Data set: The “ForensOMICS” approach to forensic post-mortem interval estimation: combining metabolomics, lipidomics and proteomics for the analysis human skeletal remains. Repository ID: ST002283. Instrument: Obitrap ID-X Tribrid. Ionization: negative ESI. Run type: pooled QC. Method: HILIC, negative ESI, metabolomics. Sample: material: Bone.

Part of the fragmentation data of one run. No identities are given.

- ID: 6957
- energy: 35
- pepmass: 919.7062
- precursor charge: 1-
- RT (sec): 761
#Ion m/z  Relative intensity
742.6070  999
874.7026  448
741.6044  234
610.5095  32

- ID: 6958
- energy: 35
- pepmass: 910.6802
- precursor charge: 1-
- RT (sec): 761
#Ion m/z  Relative intensity
223.0279  999
295.2896  980
321.0823  968
217.8330  966
232.8695  962
236.0736  948
122.0380  942
363.9378  926
196.9302  923
223.2476  889

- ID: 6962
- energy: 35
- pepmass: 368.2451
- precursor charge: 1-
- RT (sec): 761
#Ion m/z  Relative intensity
324.0915  999
296.0965  927
224.0759  586
154.9371  360

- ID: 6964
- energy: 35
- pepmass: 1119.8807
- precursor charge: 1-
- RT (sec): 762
#Ion m/z  Relative intensity
942.7838  999
941.7787  184
1056.8679  103
393.0264  64
1003.7375  60
825.2393  57
242.8310  56
338.9041  53
407.6862  52
207.0465  51

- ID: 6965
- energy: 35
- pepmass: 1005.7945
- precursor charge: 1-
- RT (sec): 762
#Ion m/z  Relative intensity
941.7798  999
760.7795  50
383.6772  50
470.2497  49
862.8037  49
426.0786  45
139.9693  32

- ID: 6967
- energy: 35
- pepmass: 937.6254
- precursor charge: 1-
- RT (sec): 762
#Ion m/z  Relative intensity
892.6221  999
876.5877  72
760.5303  71
322.9810  52
442.0612  48
207.9369  48
184.9846  45
122.1271  41
133.8555  33
119.8351  32

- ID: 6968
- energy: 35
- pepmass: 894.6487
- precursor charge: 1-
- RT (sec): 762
#Ion m/z  Relative intensity
839.1831  999
173.1013  888
161.0037  755
114.0202  573
101.8894  546

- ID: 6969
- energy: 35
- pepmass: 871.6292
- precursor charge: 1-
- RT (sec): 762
#Ion m/z  Relative intensity
634.5342  999
784.1843  979
363.2945  940
449.9348  924
247.1492  872
191.8176  851
156.0143  727
159.8678  709
122.9134  539
115.9800  509

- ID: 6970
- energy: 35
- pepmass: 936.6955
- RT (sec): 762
#Ion m/z  Relative intensity
379.4445  999
668.8683  935
524.8942  928
293.9319  859
620.8567  857
491.9425  839
221.7841  704
211.7582  680
136.1794  578
126.9386  531

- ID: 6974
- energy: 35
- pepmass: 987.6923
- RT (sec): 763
#Ion m/z  Relative intensity
941.7795  999
687.4844  55

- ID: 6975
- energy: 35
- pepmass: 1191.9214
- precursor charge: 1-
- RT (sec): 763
#Ion m/z  Relative intensity
1014.8229  999
1056.8694  992
998.7867  245
417.8282  183
1132.7971  177
550.4615  165
395.9485  156
346.0645  154
139.9904  120
121.1623  98

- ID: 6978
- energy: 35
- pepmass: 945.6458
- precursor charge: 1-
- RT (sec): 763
#Ion m/z  Relative intensity
112.9849  999
360.7208  589
423.3960  518
582.9921  469
266.9555  445
325.0104  402
259.8136  399
192.9689  385
276.9189  381
151.1237  347

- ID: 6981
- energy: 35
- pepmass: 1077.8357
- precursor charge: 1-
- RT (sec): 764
#Ion m/z  Relative intensity
941.7804  999
1013.8214  117
368.6567  61
1069.9739  59
653.8047  57
653.7410  55
226.0233  51
294.6772  51
308.9427  49
248.8738  47

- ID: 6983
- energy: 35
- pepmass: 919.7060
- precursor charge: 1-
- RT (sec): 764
#Ion m/z  Relative intensity
742.6064  999
874.7026  442
741.6039  218
610.5098  32

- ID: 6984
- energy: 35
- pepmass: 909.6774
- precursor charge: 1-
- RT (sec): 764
#Ion m/z  Relative intensity
657.8322  999
832.4136  991
552.6172  976
205.2441  975
372.1192  974
673.6577  963
463.5659  947
362.1511  898
294.6991  832
101.9269  597

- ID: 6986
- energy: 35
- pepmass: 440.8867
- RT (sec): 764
#Ion m/z  Relative intensity
174.9551  999
304.9124  964
146.9604  330
179.8371  112
315.0945  107
347.3328  100
85.0719  97

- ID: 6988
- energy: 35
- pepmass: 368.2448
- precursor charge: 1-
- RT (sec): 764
#Ion m/z  Relative intensity
324.0917  999
296.0966  771
224.0764  611
134.9941  310
197.1741  308
164.8573  288
101.0088  282
234.9113  268
272.9631  261

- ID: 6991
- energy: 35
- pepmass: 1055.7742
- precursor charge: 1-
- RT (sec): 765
#Ion m/z  Relative intensity
664.9767  999
173.0248  879
112.9852  790
120.1483  619
109.9360  551

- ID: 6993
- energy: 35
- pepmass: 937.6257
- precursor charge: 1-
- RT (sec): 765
#Ion m/z  Relative intensity
892.6217  999
760.5255  101
876.5923  91
367.1541  61
797.3978  59
802.5742  58
251.7403  56
360.0810  55
145.9502  54
210.8277  51

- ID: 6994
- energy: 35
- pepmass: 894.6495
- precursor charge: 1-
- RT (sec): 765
#Ion m/z  Relative intensity
798.9719  999
668.9819  955
853.4983  861
299.7783  843
218.1626  826
235.8493  799
421.0947  774
210.7507  770
249.1097  758
105.0722  571

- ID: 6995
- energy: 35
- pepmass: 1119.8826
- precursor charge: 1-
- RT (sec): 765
#Ion m/z  Relative intensity
941.7799  999
1055.8693  72
480.5123  61
630.5408  53
445.3846  52
774.9955  51
177.1250  51
426.4405  51
349.8384  49
488.7524  49

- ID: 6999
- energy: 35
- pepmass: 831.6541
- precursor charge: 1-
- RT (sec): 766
#Ion m/z  Relative intensity
699.5560  999
741.6039  741
779.2561  599
112.9852  586
733.1500  554
831.6533  529
246.7963  493
122.1166  490
762.1705  474
464.2939  434

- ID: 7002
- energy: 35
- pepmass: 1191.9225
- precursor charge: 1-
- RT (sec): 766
#Ion m/z  Relative intensity
1056.8672  999
1014.8224  841
998.7881  240
122.0322  173
818.7202  156
474.8100  151
516.1650  145
314.0005  145
708.9915  142
369.3239  140

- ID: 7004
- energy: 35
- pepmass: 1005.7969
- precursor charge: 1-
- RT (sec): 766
#Ion m/z  Relative intensity
941.7801  999
756.1191  55
963.3224  54
332.8184  53
430.7757  51
226.2012  49
358.0167  46
194.9234  45
239.2719  42
146.9264  42

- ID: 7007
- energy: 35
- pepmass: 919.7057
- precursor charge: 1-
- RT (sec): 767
#Ion m/z  Relative intensity
742.6065  999
874.7024  472
741.6039  217
610.5087  43

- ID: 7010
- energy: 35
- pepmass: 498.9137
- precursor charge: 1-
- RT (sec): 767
#Ion m/z  Relative intensity
103.0119  999
164.9264  961
302.1982  934
294.2432  862
223.0525  850

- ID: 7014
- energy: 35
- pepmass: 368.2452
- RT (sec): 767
#Ion m/z  Relative intensity
224.0762  999
324.0914  693
296.0971  643
164.9370  562
96.0583  472
67.9567  390

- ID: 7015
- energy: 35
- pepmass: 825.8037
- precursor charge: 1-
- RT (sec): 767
#Ion m/z  Relative intensity
825.8026  999
255.2315  375
283.2628  364
398.2169  250
359.6855  236
446.2695  234
784.3153  231
278.2878  224
149.8463  174
171.9044  169

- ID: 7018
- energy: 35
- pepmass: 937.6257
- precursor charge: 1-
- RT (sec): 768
#Ion m/z  Relative intensity
892.6223  999
760.5187  124
625.9641  101
122.1208  100
707.5262  98
578.2748  96
580.9423  96
611.8297  91
289.7639  83
176.9641  80

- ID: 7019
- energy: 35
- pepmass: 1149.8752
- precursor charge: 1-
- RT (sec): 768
#Ion m/z  Relative intensity
1013.8179  999
546.9713  280
822.9617  265
493.5410  256
419.3390  248
993.5881  235
298.9713  226
216.8616  224
169.0831  220
167.9391  217
